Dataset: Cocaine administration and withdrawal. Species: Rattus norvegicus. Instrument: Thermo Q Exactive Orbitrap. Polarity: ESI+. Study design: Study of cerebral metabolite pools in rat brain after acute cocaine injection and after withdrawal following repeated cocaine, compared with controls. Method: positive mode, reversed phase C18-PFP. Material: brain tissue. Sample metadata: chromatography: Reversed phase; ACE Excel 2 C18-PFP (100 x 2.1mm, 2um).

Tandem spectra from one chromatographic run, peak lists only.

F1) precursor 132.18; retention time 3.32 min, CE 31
strong (>30%): 86.14

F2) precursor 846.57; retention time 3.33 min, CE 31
strong (>30%): 518.15 795.53 652.02 801.05 799.99 820.33 743.14 821.41 665.56
medium (5-30%): 693.78 595.18 783.59 567.67 687.46 717.29 715.12 675.54 666.37 595.95 731.76 833.50 444.79

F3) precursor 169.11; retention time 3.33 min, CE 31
strong (>30%): 151.09 150.16
medium (5-30%): 141.12 137.07

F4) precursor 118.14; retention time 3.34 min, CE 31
strong (>30%): 72.13

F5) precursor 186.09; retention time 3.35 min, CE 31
strong (>30%): 167.08 169.06 110.09 168.24
medium (5-30%): 123.09 157.07 139.09 170.01 140.14 151.18 154.02
weak (<5%): 111.14 153.14 126.07 143.00 98.10 141.09 149.13

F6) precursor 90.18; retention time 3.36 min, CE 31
strong (>30%): 72.04 61.93
medium (5-30%): 61.02
weak (<5%): 58.13 60.02

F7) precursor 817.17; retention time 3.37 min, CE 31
strong (>30%): 758.63 583.35 319.15 387.22 800.21 799.32 759.65
medium (5-30%): 447.15 731.63 658.03 584.34 749.78 696.40 330.28 648.90 783.35 593.80 649.63 270.23 430.11 369.26 604.36

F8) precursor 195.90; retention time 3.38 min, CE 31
strong (>30%): 163.95
medium (5-30%): 178.08

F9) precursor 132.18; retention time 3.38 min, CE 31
strong (>30%): 86.11

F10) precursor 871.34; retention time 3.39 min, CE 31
strong (>30%): 517.89 846.44 824.89 850.50 518.58 595.19 783.47 708.69 801.21
medium (5-30%): 685.05 666.05 820.82 788.35 701.52 859.11 645.53 819.99 693.53 737.11 567.62 838.38 754.52

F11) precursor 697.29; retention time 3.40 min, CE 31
strong (>30%): 660.04
medium (5-30%): 665.59 645.15 518.08 595.42 636.66 656.51 666.45 670.29 685.02
weak (<5%): 414.24

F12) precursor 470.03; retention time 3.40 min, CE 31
strong (>30%): 396.16 451.99 397.23
medium (5-30%): 451.10 423.12 447.46 424.07 437.31 453.10 425.20 353.31 442.45 462.84 350.44 460.51 407.07 408.31 426.26 440.12 443.39 461.43 405.59

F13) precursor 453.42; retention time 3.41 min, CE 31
strong (>30%): 435.37
medium (5-30%): 436.38 209.22 336.24
weak (<5%): 226.20

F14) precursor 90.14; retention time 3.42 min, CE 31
strong (>30%): 72.09 62.07 61.40
medium (5-30%): 60.61 56.96
weak (<5%): 73.22

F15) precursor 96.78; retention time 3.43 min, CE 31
strong (>30%): 69.11 79.17 55.06
medium (5-30%): 67.32

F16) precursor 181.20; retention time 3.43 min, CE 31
strong (>30%): 134.13 133.10 135.13

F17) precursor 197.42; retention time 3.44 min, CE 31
strong (>30%): 124.04
medium (5-30%): 179.10 180.13 181.23
weak (<5%): 135.25

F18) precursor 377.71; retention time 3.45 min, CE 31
strong (>30%): 360.20 359.18 334.28
medium (5-30%): 333.19 135.09 268.29 331.45 269.31 243.15 134.18 136.29 330.46 242.01 314.29 350.18 332.18 220.91 196.04 335.19 312.29 265.14 345.22

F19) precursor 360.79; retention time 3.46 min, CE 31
strong (>30%): 313.16 317.16 314.19 342.17 312.21 341.17 343.11
medium (5-30%): 316.20 297.34 298.36 340.19 338.11 315.16 327.82 318.18 360.40 302.07 332.07 299.40 241.25 276.33 333.17

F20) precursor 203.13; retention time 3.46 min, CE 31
strong (>30%): 159.06
medium (5-30%): 185.18 184.12 156.00 160.07 158.01 144.09 186.17
weak (<5%): 171.01

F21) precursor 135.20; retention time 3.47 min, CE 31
strong (>30%): 89.13
medium (5-30%): 135.09 117.11
weak (<5%): 107.13

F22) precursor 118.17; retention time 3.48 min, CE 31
strong (>30%): 72.10

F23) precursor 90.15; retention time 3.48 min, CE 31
strong (>30%): 72.05 61.75
weak (<5%): 57.04 73.12 58.20

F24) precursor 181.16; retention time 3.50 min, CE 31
strong (>30%): 134.14 133.17
medium (5-30%): 135.12 148.96
weak (<5%): 132.29

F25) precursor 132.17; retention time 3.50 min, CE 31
strong (>30%): 86.10

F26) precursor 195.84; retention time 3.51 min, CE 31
strong (>30%): 164.00
medium (5-30%): 163.29 178.04 177.04
weak (<5%): 151.04

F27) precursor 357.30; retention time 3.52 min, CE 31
strong (>30%): 348.63 340.19

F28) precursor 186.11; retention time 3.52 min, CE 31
strong (>30%): 167.04 110.09 169.07 168.28
medium (5-30%): 157.13 139.12 140.14 150.92 123.15 170.02 153.08 154.08 141.12 149.15 158.10 138.05 126.16 111.19 143.06

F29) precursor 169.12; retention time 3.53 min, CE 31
strong (>30%): 151.10 150.09
medium (5-30%): 141.13 136.95 123.12

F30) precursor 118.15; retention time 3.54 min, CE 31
strong (>30%): 72.10

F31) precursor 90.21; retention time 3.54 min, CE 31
strong (>30%): 72.13 62.02
medium (5-30%): 61.13 58.00
weak (<5%): 73.19

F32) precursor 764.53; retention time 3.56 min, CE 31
strong (>30%): 608.31 708.69 684.94 718.15
medium (5-30%): 609.39 644.95 750.49 685.58 304.80 678.23 737.13 707.44 595.30 452.45 727.60 701.60 354.42 749.82 595.92 678.99 636.21 513.29

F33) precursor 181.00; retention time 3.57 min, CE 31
strong (>30%): 134.15 133.17
medium (5-30%): 135.12 149.00 163.11
weak (<5%): 162.05

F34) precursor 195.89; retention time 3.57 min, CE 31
strong (>30%): 163.92
medium (5-30%): 177.09 178.11

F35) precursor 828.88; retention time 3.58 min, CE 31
strong (>30%): 803.17 781.37 753.15
medium (5-30%): 812.34 707.81 712.42 779.33 647.47 708.62 800.45 810.94 789.16 797.87 798.59 687.78
weak (<5%): 813.04 465.86

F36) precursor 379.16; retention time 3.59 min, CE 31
strong (>30%): 362.11 370.67
weak (<5%): 245.24

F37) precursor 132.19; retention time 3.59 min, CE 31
strong (>30%): 86.13

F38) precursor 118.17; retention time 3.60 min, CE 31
strong (>30%): 72.13

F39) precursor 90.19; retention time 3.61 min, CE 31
strong (>30%): 72.14 62.02
medium (5-30%): 60.75 59.09 61.35

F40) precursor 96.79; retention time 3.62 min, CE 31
strong (>30%): 69.10 79.11
medium (5-30%): 55.14 67.04
weak (<5%): 87.68

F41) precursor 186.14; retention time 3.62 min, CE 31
strong (>30%): 169.03 167.07 110.08 168.22
medium (5-30%): 123.19 157.11 139.14 170.06 151.10 140.11 153.96 153.01 144.05 141.03 111.15 149.15 158.14 143.03 126.19
weak (<5%): 125.28

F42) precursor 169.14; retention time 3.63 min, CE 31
strong (>30%): 151.10 150.15
medium (5-30%): 137.10 141.20
weak (<5%): 123.15

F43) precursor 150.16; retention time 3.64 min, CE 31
strong (>30%): 123.09 132.11 131.11 107.12 133.13
medium (5-30%): 120.98 122.11 150.08 130.14

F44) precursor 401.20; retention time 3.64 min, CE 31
strong (>30%): 384.21 392.66

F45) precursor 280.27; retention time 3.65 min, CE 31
strong (>30%): 234.24
medium (5-30%): 235.22 207.22 236.21 219.18

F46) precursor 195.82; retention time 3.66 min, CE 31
strong (>30%): 164.00
medium (5-30%): 163.17 178.05 177.09
weak (<5%): 151.04

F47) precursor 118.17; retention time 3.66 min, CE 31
strong (>30%): 72.14

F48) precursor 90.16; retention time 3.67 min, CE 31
strong (>30%): 72.13 61.90
medium (5-30%): 60.94 89.98
weak (<5%): 71.45

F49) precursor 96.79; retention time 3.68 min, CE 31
strong (>30%): 79.20 69.17 55.10
medium (5-30%): 68.49 97.02

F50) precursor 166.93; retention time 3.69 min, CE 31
strong (>30%): 120.12 149.09 134.94
medium (5-30%): 150.15 121.13 138.17 139.11 148.05 107.17 123.11 125.08
weak (<5%): 109.19

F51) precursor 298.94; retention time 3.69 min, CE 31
strong (>30%): 150.10

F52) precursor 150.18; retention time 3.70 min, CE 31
strong (>30%): 131.10 132.16
medium (5-30%): 150.16 122.20 130.10 133.16 123.13

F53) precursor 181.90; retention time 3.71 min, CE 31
strong (>30%): 134.15 133.17 135.12
medium (5-30%): 149.05 163.08
weak (<5%): 164.09 136.21

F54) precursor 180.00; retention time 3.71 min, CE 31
strong (>30%): 161.10 163.11 133.16 134.12
medium (5-30%): 162.22 121.07 119.10 151.06 132.12 135.17 59.15 152.19
weak (<5%): 120.32

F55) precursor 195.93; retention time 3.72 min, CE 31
strong (>30%): 163.92
medium (5-30%): 179.11 178.08 177.15

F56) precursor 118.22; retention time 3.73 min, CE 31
strong (>30%): 72.14

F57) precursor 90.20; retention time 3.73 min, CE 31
strong (>30%): 72.10 61.98
medium (5-30%): 61.14 60.26 73.24

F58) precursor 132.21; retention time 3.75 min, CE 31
strong (>30%): 86.13

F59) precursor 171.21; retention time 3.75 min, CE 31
strong (>30%): 89.11
medium (5-30%): 72.10 153.17 152.12

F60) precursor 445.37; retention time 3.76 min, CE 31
strong (>30%): 428.25 436.69
medium (5-30%): 251.61 295.48 273.59
